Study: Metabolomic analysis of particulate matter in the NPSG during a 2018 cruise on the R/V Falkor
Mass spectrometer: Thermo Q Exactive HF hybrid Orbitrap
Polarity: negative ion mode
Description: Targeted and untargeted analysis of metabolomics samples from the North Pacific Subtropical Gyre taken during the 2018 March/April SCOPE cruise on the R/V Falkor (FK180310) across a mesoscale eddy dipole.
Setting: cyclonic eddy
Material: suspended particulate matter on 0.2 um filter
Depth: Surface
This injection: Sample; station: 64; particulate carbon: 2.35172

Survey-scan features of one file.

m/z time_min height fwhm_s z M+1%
75.008 0.08 7.0e5 5 - -
100.039 0.08 6.0e5 7 - -
114.018 0.08 6.0e5 5 - -
88.003 0.08 5.5e5 5 - -
84.989 0.08 3.7e5 5 - -
72.992 0.08 3.6e5 5 - -
94.913 0.08 3.0e5 5 - -
72.008 0.08 2.9e5 23 - -
96.911 0.08 2.6e5 7 - -
190.943 0.16 4.9e5 10 - -
500.825 0.16 1.9e5 11 - -
356.873 0.16 1.7e5 6 - -
246.904 0.16 1.6e5 14 - -
312.876 0.16 1.3e5 6 - -
206.911 0.16 1.3e5 8 - -
82.029 0.17 6.0e5 6 - -
120.056 0.17 6.0e5 6 - -
60.869 0.17 6.0e5 18 - -
105.045 0.17 5.8e5 23 - -
130.040 0.17 4.7e5 8 - -
134.035 0.17 4.6e5 7 - -
227.382 0.17 2.6e5 6 - -
178.933 0.19 4.7e5 17 - -
194.905 0.19 3.8e5 8 - -
241.108 0.19 1.6e5 4 - -
83.049 0.19 1.2e5 8 - -
101.023 0.20 1.6e5 14 - -
307.140 0.20 1.4e5 11 - -
134.894 0.22 2.0e5 10 - -
118.917 0.22 1.6e5 11 - -
61.017 0.23 2.9e5 6 - -
95.979 0.25 4.4e5 163 - -
114.935 0.25 4.3e5 12 - -
61.027 0.25 2.8e5 9 - -
60.974 0.25 1.6e5 9 - -
335.171 0.25 1.5e5 8 - -
233.103 0.25 1.2e5 9 - -
257.140 0.25 1.1e5 5 - -
61.017 0.27 6.9e5 10 - -
89.023 0.27 1.9e5 14 - -
108.056 0.27 1.3e5 7 - -
95.985 0.27 9.3e4 6 - -
227.380 0.28 2.2e5 6 - -
139.974 0.28 1.6e5 12 - -
99.925 0.28 1.1e5 6 - -
633.296 0.30 1.6e5 6 - -
129.055 0.31 3.8e5 25 - -
185.975 0.31 2.7e5 30 - -
61.009 0.31 1.5e5 11 - -
60.975 0.31 1.5e5 6 - -
293.176 0.31 1.4e5 23 - -
375.203 0.33 1.4e5 10 - -
180.957 0.34 1.0e5 8 - -
146.986 0.34 9.6e4 6 - -
89.060 0.34 8.1e4 6 - -
138.066 0.36 2.4e5 7 - -
97.040 0.36 1.5e5 11 - -
206.911 0.36 1.5e5 6 - -
117.091 0.36 1.4e5 11 - -
96.056 0.36 1.2e5 5 - -
114.935 0.37 5.0e5 8 - -
61.017 0.37 3.5e5 6 - -
61.027 0.37 2.7e5 17 - -
227.375 0.37 2.3e5 16 - -
370.863 0.37 1.3e5 20 - -
73.028 0.39 3.5e5 64 - -
227.092 0.39 1.2e5 6 - -
103.039 0.39 1.2e5 8 - -
200.173 0.40 9.5e4 6 - -
169.086 0.42 1.3e5 9 - -
229.108 0.42 1.2e5 18 - -
590.815 0.42 1.1e5 10 - -
99.019 0.43 1.4e5 10 - -
60.947 0.45 2.9e5 15 - -
241.108 0.45 1.9e5 13 - -
215.165 0.45 1.5e5 28 - -
162.066 0.46 1.6e5 15 - -
157.015 0.46 1.1e5 14 - -
137.035 0.46 1.0e5 8 - -
392.855 0.46 9.6e4 7 - -
791.741 0.48 2.0e5 15 - -
219.124 0.49 1.6e5 13 - -
199.097 0.49 1.5e5 18 - -
199.134 0.49 1.2e5 19 - -
117.018 0.49 1.2e5 13 - -
150.055 0.49 8.0e4 15 - -
61.009 0.53 1.8e5 33 - -
139.975 0.54 1.2e5 26 - -
205.159 0.54 9.7e4 9 - -
60.974 0.56 1.9e5 14 - -
60.973 0.56 1.4e5 12 - -
168.961 0.56 1.1e5 6 - -
247.119 0.57 1.2e5 5 - -
375.203 0.57 1.1e5 11 - -
278.133 0.59 1.4e5 8 - -
771.743 0.59 1.4e5 15 - -
61.004 0.59 1.3e5 7 - -
311.169 0.59 1.1e5 12 - -
117.055 0.59 9.7e4 10 - -
160.949 0.59 7.8e4 10 - -
60.978 0.60 1.2e5 6 - -
114.935 0.62 4.0e5 9 - -
172.957 0.62 1.4e5 5 - -
257.140 0.62 1.3e5 12 - -
303.145 0.62 1.2e5 7 - -
275.114 0.63 1.8e5 33 - -
227.369 0.65 2.0e5 11 - -
157.086 0.65 1.5e5 25 - -
140.965 0.65 9.3e4 11 - -
61.017 0.66 2.5e5 8 - -
206.911 0.66 1.1e5 20 - -
95.985 0.66 9.4e4 18 - -
136.051 0.68 6.5e5 6 - -
82.029 0.68 6.4e5 6 - -
120.056 0.68 6.3e5 6 - -
123.055 0.68 5.7e5 6 - -
81.045 0.68 5.7e5 4 - -
148.051 0.68 5.7e5 6 - -
68.013 0.68 5.6e5 6 - -
65.997 0.68 5.6e5 14 - -
121.051 0.68 5.5e5 6 - -
134.035 0.68 5.5e5 6 - -
150.066 0.68 4.9e5 5 - -
171.067 0.68 4.8e5 8 - -
131.035 0.68 4.7e5 10 - -
118.040 0.68 4.7e5 7 - -
133.051 0.68 4.6e5 10 - -
107.024 0.68 4.4e5 5 - -
163.062 0.68 4.2e5 8 - -
157.051 0.68 4.2e5 6 - -
122.035 0.68 4.1e5 6 - -
147.066 0.68 4.0e5 6 - -
111.055 0.68 4.0e5 10 - -
175.061 0.68 3.7e5 6 - -
186.078 0.68 3.6e5 6 - -
138.066 0.68 3.6e5 8 - -
162.066 0.68 3.5e5 5 - -
134.071 0.68 2.4e5 9 - -
144.056 0.68 2.3e5 4 - -
108.056 0.68 2.1e5 10 - -
187.061 0.68 2.0e5 21 - -
111.019 0.68 1.6e5 14 - -
190.073 0.68 1.5e5 11 - -
137.035 0.68 1.3e5 15 - -
500.824 0.68 9.8e4 16 - -
121.028 0.69 1.2e5 12 - -
146.071 0.71 1.6e5 14 - -
84.008 0.71 1.5e5 25 - -
243.087 0.71 1.1e5 17 - -
164.082 0.71 9.2e4 8 - -
227.092 0.72 1.3e5 15 - -
111.044 0.72 1.1e5 8 - -
124.001 0.74 3.4e5 45 - -
60.974 0.74 2.1e5 15 - -
295.405 0.74 1.3e5 15 - -
227.201 0.74 1.2e5 27 - -
125.060 0.74 1.2e5 16 - -
331.176 0.75 1.0e5 15 - -
100.000 0.75 8.2e4 9 - -
128.034 0.77 1.1e5 24 - -
275.150 0.79 1.1e5 15 - -
60.957 0.81 2.2e5 8 - -
61.027 0.81 1.5e5 5 - -
391.198 0.83 1.3e5 15 - -
117.091 0.83 1.2e5 8 - -
114.935 0.85 4.5e5 20 - -
305.125 0.85 8.4e4 4 - -
151.039 0.85 7.8e4 8 - -
60.956 0.86 2.8e5 41 - -
60.870 0.88 5.7e5 12 - -
117.018 0.88 1.5e5 11 - -
375.203 0.88 1.2e5 8 - -
363.166 0.89 1.0e5 9 - -
389.182 0.89 9.2e4 6 - -
61.027 0.91 2.8e5 6 - -
60.975 0.91 1.9e5 14 - -
123.044 0.91 8.0e4 7 - -
61.036 0.92 2.2e5 20 - -
95.985 0.92 1.6e5 12 - -
117.055 0.94 1.3e5 20 - -
121.028 0.94 1.3e5 28 - -
299.150 0.94 1.1e5 10 - -
124.971 0.95 1.5e5 14 - -
275.150 0.97 1.3e5 12 - -
124.998 0.98 1.1e5 12 - -
185.118 0.98 9.1e4 16 - -
60.869 1.00 5.4e5 10 - -
130.040 1.00 3.5e5 8 - -
134.071 1.00 1.2e5 10 - -
105.045 1.03 4.8e5 13 - -
120.056 1.03 4.7e5 5 - -
131.035 1.03 4.2e5 8 - -
118.040 1.03 4.2e5 8 - -
61.017 1.03 3.0e5 5 - -
61.027 1.03 2.7e5 15 - -
199.133 1.03 1.6e5 32 - -
187.061 1.03 1.3e5 4 - -
60.974 1.06 1.6e5 24 - -
391.197 1.07 1.3e5 43 - -
139.975 1.09 1.2e5 11 - -
245.139 1.09 1.1e5 5 - -
213.073 1.09 1.1e5 5 - -
210.059 1.09 1.0e5 7 - -
157.086 1.09 9.5e4 13 - -
191.093 1.09 9.3e4 7 - -
146.024 1.09 7.0e4 10 - -
375.203 1.10 1.5e5 34 - -
243.087 1.12 1.0e5 6 - -
61.010 1.13 1.8e5 30 - -
200.173 1.13 1.1e5 14 - -
227.359 1.15 1.9e5 29 - -
453.851 1.15 1.3e5 8 - -
150.055 1.15 8.6e4 8 - -
246.930 1.16 1.8e5 79 - -
101.034 1.16 1.3e5 80 - -
299.150 1.16 1.2e5 8 - -
168.004 1.18 1.5e5 35 - -
100.039 1.18 1.4e5 24 - -
257.140 1.18 1.1e5 24 - -
65.013 1.19 6.9e5 7 - -
82.040 1.19 6.4e5 5 - -
68.013 1.19 5.9e5 7 - -
82.029 1.19 5.7e5 5 - -
134.035 1.19 5.3e5 4 - -
92.024 1.19 4.9e5 4 - -
120.056 1.19 4.4e5 6 - -
136.051 1.19 4.4e5 4 - -
148.051 1.19 4.3e5 5 - -
123.055 1.19 4.3e5 12 - -
171.067 1.19 4.1e5 6 - -
131.035 1.19 4.1e5 14 - -
133.051 1.19 4.1e5 4 - -
95.024 1.19 3.8e5 6 - -
186.078 1.19 3.5e5 5 - -
138.066 1.19 3.2e5 13 - -
110.035 1.19 2.7e5 10 - -
147.066 1.19 2.4e5 5 - -
93.008 1.19 1.9e5 8 - -
96.056 1.19 1.9e5 15 - -
125.035 1.19 1.6e5 8 - -
146.071 1.19 1.6e5 8 - -
124.998 1.19 1.5e5 14 - -
96.008 1.19 1.5e5 6 - -
111.019 1.19 1.4e5 15 - -
108.055 1.19 1.3e5 14 - -
167.960 1.19 1.1e5 17 - -
105.045 1.21 4.6e5 5 - -
84.008 1.21 1.2e5 5 - -
738.759 1.21 1.1e5 6 - -
78.918 1.22 1.4e5 16 - -
401.370 1.22 1.3e5 5 - -
60.978 1.24 1.3e5 8 - -
373.187 1.24 1.2e5 24 - -
60.967 1.25 6.2e5 4 - -
111.044 1.25 1.5e5 112 - -
114.935 1.27 4.7e5 15 - -
101.023 1.27 1.7e5 15 - -
305.124 1.27 1.1e5 8 - -
217.071 1.27 1.0e5 6 - -
287.114 1.27 9.7e4 13 - -
61.027 1.28 2.4e5 12 - -
293.176 1.28 1.5e5 42 - -
117.055 1.28 1.2e5 21 - -
61.017 1.30 5.3e5 10 - -
119.034 1.30 1.5e5 21 - -
157.086 1.31 1.1e5 9 - -
312.903 1.31 7.8e4 12 - -
118.040 1.33 2.5e5 5 - -
187.061 1.33 1.6e5 19 - -
331.177 1.33 1.3e5 25 - -
303.145 1.33 1.2e5 35 - -
60.869 1.34 5.3e5 9 - -
229.144 1.34 1.6e5 161 - -
146.071 1.34 1.5e5 5 - -
198.078 1.34 1.1e5 5 - -
301.129 1.34 8.8e4 13 - -
257.140 1.36 1.5e5 6 - -
60.974 1.36 1.3e5 16 - -
278.133 1.36 1.1e5 10 - -
227.353 1.37 2.0e5 19 - -
78.918 1.37 1.3e5 5 - -
247.119 1.39 1.2e5 7 - -
214.080 1.39 1.0e5 14 - -
95.985 1.39 8.5e4 10 - -
214.070 1.41 6.6e5 367 - -
249.977 1.41 6.0e5 101 - -
200.173 1.44 1.2e5 9 - -
363.166 1.44 1.1e5 7 - -
89.023 1.44 9.5e4 9 - -
185.154 1.45 2.2e5 60 - -
61.005 1.45 1.5e5 15 - -
158.007 1.45 9.8e4 8 - -
127.075 1.45 9.0e4 6 - -
82.040 1.48 4.8e5 5 - -
65.013 1.48 4.6e5 5 - -
82.029 1.48 3.6e5 6 - -
632.793 1.48 1.5e5 28 - -
125.035 1.48 1.3e5 17 - -
311.169 1.48 1.3e5 33 - -
168.004 1.48 1.2e5 7 - -
68.013 1.50 3.8e5 5 - -
123.055 1.50 3.6e5 14 - -
213.073 1.50 1.1e5 11 - -
108.056 1.50 1.1e5 4 - -
114.935 1.51 5.1e5 15 - -
157.015 1.51 1.2e5 28 - -
285.135 1.51 1.1e5 7 - -
60.957 1.53 2.7e5 32 - -
205.159 1.53 1.1e5 15 - -
60.869 1.56 5.3e5 12 - -
144.964 1.56 3.6e5 5 - -
363.167 1.56 1.2e5 4 - -
124.998 1.56 1.1e5 21 - -
293.176 1.57 2.1e5 34 - -
336.328 1.57 1.6e5 92 - -
61.009 1.57 1.5e5 13 - -
60.016 1.57 1.0e5 8 - -
74.024 1.57 9.3e4 6 - -
114.935 1.59 4.7e5 5 - -
560.876 1.59 1.0e5 24 - -
210.059 1.59 8.5e4 9 - -
389.182 1.59 8.3e4 5 - -
61.017 1.60 5.3e5 18 - -
227.201 1.60 1.5e5 22 - -
117.055 1.60 1.0e5 21 - -
60.974 1.62 1.7e5 19 - -
245.139 1.62 1.2e5 37 - -
185.118 1.62 9.4e4 8 - -
103.027 1.62 7.2e4 7 - -
171.138 1.63 3.7e5 8 - -
227.349 1.63 2.2e5 29 - -
315.145 1.63 1.4e5 62 - -
78.918 1.63 1.2e5 15 - -
345.156 1.63 1.1e5 21 - -
158.007 1.63 8.8e4 8 - -
61.027 1.65 3.2e5 56 - -
111.055 1.65 2.6e5 12 - -
189.077 1.65 2.2e5 6 - -
108.019 1.65 1.9e5 6 - -
172.062 1.65 1.5e5 18 - -
209.094 1.65 1.4e5 5 - -
100.039 1.65 1.2e5 21 - -
154.947 1.65 9.1e4 14 - -
82.040 1.66 5.2e5 5 - -
65.013 1.66 4.8e5 7 - -
92.024 1.66 4.5e5 5 - -
82.029 1.66 4.5e5 5 - -
148.051 1.66 4.3e5 11 - -
114.935 1.66 3.8e5 4 - -
136.051 1.66 3.7e5 13 - -
130.040 1.66 3.7e5 39 - -
134.035 1.66 3.5e5 19 - -
124.051 1.66 3.2e5 5 - -
110.035 1.66 3.1e5 6 - -
163.062 1.66 3.1e5 10 - -
122.035 1.66 2.7e5 6 - -
175.061 1.66 2.7e5 10 - -
172.138 1.66 1.8e5 5 - -
111.019 1.66 1.7e5 20 - -
125.035 1.66 1.5e5 6 - -
193.014 1.66 1.5e5 5 - -
96.056 1.66 1.3e5 9 - -
131.035 1.68 3.3e5 8 - -
198.078 1.68 1.6e5 12 - -
199.134 1.68 1.4e5 20 - -
164.963 1.68 1.3e5 7 - -
89.023 1.68 1.0e5 27 - -
263.114 1.68 1.0e5 13 - -
164.082 1.68 8.9e4 8 - -
173.118 1.70 1.7e5 8 - -
374.256 1.70 1.4e5 6 - -
299.150 1.70 1.1e5 19 - -
375.869 1.70 9.1e4 7 - -
107.036 1.71 3.8e5 4 - -
61.002 1.71 3.3e5 6 - -
75.008 1.71 1.6e5 71 - -
247.119 1.71 1.4e5 13 - -
134.972 1.71 1.2e5 22 - -
121.040 1.71 9.2e4 7 - -
165.040 1.71 8.9e4 7 - -
373.250 1.71 8.0e4 8 - -
114.935 1.73 4.6e5 7 - -
284.268 1.73 2.6e5 105 - -
201.113 1.73 2.5e5 13 - -
146.071 1.73 2.4e5 14 - -
331.176 1.73 1.3e5 28 - -
183.066 1.73 1.1e5 22 - -
243.160 1.73 1.0e5 8 - -
215.165 1.74 1.3e5 40 - -
128.034 1.74 1.1e5 22 - -
123.970 1.74 1.1e5 7 - -
143.107 1.76 5.0e5 20 - -
127.075 1.76 1.2e5 15 - -
159.102 1.77 9.5e4 19 - -
183.102 1.79 2.4e5 22 - -
311.169 1.79 1.4e5 11 - -
363.166 1.79 1.4e5 13 - -
121.065 1.79 1.0e5 7 - -
121.028 1.79 7.8e4 9 - -
242.176 1.82 4.9e5 7 - -
